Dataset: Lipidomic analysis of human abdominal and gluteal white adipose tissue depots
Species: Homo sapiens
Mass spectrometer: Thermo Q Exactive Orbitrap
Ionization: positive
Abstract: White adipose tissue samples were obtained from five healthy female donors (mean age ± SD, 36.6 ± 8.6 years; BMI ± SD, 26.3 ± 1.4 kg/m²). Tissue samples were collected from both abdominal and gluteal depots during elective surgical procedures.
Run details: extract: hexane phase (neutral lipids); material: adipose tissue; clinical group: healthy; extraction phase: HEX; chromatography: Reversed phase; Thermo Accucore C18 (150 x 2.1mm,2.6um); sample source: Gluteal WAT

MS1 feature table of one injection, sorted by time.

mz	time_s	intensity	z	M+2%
367.964	2008	5.8e4	-	-
546.866	2008	3.8e4	-	-
764.678	2011	3.8e4	-	-
456.944	2014	5.0e4	-	-
346.259	2017	4.6e4	-	-
316.155	2017	4.4e4	-	-
347.899	2017	3.9e4	-	-
436.930	2017	3.6e4	-	-
274.976	2019	4.5e4	-	-
542.823	2019	4.2e4	-	-
251.165	2019	3.8e4	-	-
419.248	2019	3.7e4	-	-
348.933	2022	6.1e4	-	-
486.808	2022	4.1e4	-	-
626.465	2022	4.0e4	-	-
699.597	2022	3.5e4	-	-
295.212	2025	3.7e4	-	-
526.412	2025	3.3e4	-	-
313.202	2025	3.2e4	-	-
667.089	2027	3.6e4	-	-
282.251	2027	3.4e4	-	-
445.961	2030	5.1e4	-	-
370.915	2030	4.5e4	-	-
904.764	2030	3.5e4	-	-
340.294	2030	3.2e4	-	-
274.202	2030	3.0e4	-	-
337.236	2033	4.2e4	-	-
642.496	2033	4.1e4	-	-
762.626	2033	3.7e4	-	-
571.786	2033	3.0e4	-	-
358.223	2035	3.4e4	-	-
261.093	2038	3.8e4	-	-
285.170	2038	3.2e4	-	-
430.874	2041	4.8e4	-	-
357.301	2041	3.7e4	-	-
678.797	2041	3.7e4	-	-
593.713	2043	4.4e4	-	-
330.228	2043	3.5e4	-	-
287.149	2043	3.3e4	-	-
360.238	2043	3.3e4	-	-
